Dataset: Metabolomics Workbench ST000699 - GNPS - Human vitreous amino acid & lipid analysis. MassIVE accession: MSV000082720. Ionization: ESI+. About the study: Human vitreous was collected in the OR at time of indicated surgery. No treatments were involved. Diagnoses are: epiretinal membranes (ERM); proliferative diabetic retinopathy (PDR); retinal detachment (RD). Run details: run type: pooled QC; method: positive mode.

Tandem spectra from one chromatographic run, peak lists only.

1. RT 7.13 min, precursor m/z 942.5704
(264.2683,78); (516.5129,57); (534.5250,621); (552.5327,236); (579.5295,18); (725.5029,43); (784.5838,105); (860.5634,55); (868.5450,14); (942.5695,999)

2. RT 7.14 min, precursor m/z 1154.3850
(184.0766,65); (574.5407,22); (602.5603,49); (762.5988,999); (763.5973,238); (784.5787,698); (784.6409,25); (785.5555,25); (878.5730,56); (1154.3777,323)

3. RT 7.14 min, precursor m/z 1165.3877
(59.0634,56); (534.5280,53); (552.5340,47); (610.5894,293); (611.5910,999); (612.5952,889); (613.5950,324); (784.5726,313); (784.6165,50); (1165.3864,414)

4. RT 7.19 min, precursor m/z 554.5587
(253.2725,39); (264.2691,273); (265.2723,427); (266.2760,225); (282.2801,34); (283.2828,56); (284.2873,38); (518.5207,114); (534.5225,32); (536.5312,999)

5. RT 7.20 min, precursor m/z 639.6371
(88.1135,530); (264.2700,92); (282.2793,17); (510.1917,24); (516.5154,20); (534.5247,266); (552.5353,105); (622.3111,150); (622.4101,62); (639.6357,999)

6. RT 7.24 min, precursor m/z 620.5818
(89.0600,21); (133.0858,48); (230.2501,40); (239.1490,238); (264.2672,47); (421.3487,45); (525.2228,25); (534.5284,126); (552.5410,36); (620.5813,999)

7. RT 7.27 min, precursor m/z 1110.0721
(557.5492,17); (558.4769,15); (558.5410,559); (579.5302,27); (610.5830,38); (611.5852,16); (699.4906,15); (742.5345,276); (851.4539,24); (1110.0647,999)

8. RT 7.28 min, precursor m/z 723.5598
(580.5396,234); (581.5394,220); (582.5435,999); (723.5617,766)

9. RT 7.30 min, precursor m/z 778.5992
(361.2786,19); (387.2910,109); (392.2956,46); (579.5334,366); (637.5418,34); (637.5638,66); (720.5535,187); (720.6029,32); (743.6165,21); (778.6005,999)

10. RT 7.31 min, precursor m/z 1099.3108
(550.6390,194); (574.5186,347); (579.5240,697); (579.5410,373); (708.4179,716); (720.5499,999); (764.5043,300); (797.0673,234); (995.3333,261); (1037.3867,999)

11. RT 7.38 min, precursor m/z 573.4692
(59.0634,330); (155.1393,72); (355.2883,303); (356.2874,193); (356.3061,82); (383.3131,545); (384.3215,999); (411.3403,161); (412.3493,606); (440.3755,78)

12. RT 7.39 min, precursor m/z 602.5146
(88.1132,684); (412.3546,38); (441.3831,175); (567.2933,15); (602.5201,999)

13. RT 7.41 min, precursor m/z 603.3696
(59.0531,64); (88.1141,999); (269.1281,204); (279.1132,485); (279.1207,139); (291.1155,212); (491.1621,184); (521.3634,379); (521.3921,95)

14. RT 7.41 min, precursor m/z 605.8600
(215.1434,138); (223.0521,365); (241.0621,88); (271.2059,344); (279.1148,999); (297.1247,147); (335.1775,659); (343.0865,108); (493.1915,123); (549.2527,169)

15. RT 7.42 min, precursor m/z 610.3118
(221.0822,156); (223.0496,82); (267.0001,172); (281.0487,137); (281.1238,98); (281.1333,78); (355.0700,999); (415.0583,262); (490.2600,86); (550.2862,82)

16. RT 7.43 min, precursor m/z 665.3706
(215.1432,199); (271.2058,85); (361.1008,116); (417.1553,63); (511.1857,63); (511.1983,98); (567.2616,999); (623.3259,878); (624.2877,96); (665.3685,318)

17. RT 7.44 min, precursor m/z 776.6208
(184.0735,188); (355.0703,43); (357.0681,36); (371.1002,59); (372.1012,35); (373.0995,47); (430.0844,32); (431.0851,29); (447.1188,55); (776.6131,999)

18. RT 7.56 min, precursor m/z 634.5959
(133.0878,48); (239.1488,183); (287.2347,24); (309.2777,42); (313.2729,88); (599.5024,74); (617.4320,49); (617.4637,32); (617.5168,52); (634.5963,999)

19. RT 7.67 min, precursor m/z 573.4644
(59.0628,437); (355.2773,117); (355.3037,70); (356.2888,201); (383.3137,447); (384.3172,994); (411.3437,202); (412.3535,438); (538.4931,58); (573.4633,999)

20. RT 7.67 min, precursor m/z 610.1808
(147.0636,22); (221.0864,114); (266.9952,133); (281.0503,110); (285.0077,46); (299.0620,21); (355.0695,581); (400.9740,46); (400.9876,58); (610.1834,999)

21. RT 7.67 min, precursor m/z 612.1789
(266.9930,36); (268.9891,61); (281.0456,62); (283.0473,87); (355.0695,139); (356.0788,56); (357.0662,268); (371.0888,43); (400.9745,59); (612.1763,999)

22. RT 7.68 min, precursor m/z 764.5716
(102.1285,186); (579.5333,156); (685.4392,10); (762.1249,6); (764.5725,999)

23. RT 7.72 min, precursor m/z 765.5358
(102.1287,739); (103.1321,100); (495.2792,34); (579.5395,212); (580.5362,999); (663.4526,83); (763.1082,43); (763.1437,64)

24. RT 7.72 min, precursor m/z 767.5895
(102.1314,77); (582.5428,166); (685.4296,999); (767.5834,404)

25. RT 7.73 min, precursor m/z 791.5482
(87.0544,183); (129.1012,999); (184.0732,708); (521.3809,62); (685.3849,72); (685.4223,388); (685.4413,406); (685.4556,119); (773.5373,38)

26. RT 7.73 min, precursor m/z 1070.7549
(607.3869,90); (663.4512,999); (680.4788,253); (1070.7601,130)

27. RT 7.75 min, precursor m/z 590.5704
(89.0585,19); (133.0858,53); (195.1226,280); (200.2372,51); (377.3247,28); (391.3382,34); (391.3547,13); (549.4260,17); (588.6660,26); (590.5687,999)

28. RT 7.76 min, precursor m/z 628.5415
(102.1271,157); (327.2505,294); (355.0697,116); (355.2790,180); (355.3005,206); (371.1035,214); (371.1144,112); (411.3446,146); (439.3755,999); (467.4052,946)

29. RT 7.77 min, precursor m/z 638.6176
(59.0615,111); (279.1133,108); (339.2861,91); (453.1240,97); (509.1849,379); (565.2481,188); (603.5241,677); (621.3098,999); (621.5424,95); (638.6128,863)

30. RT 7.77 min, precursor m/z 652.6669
(59.0648,6); (88.1145,191); (229.9774,12); (261.1252,59); (565.5649,42); (565.5834,58); (617.6121,30); (635.4117,21); (635.5434,41); (652.6696,999)
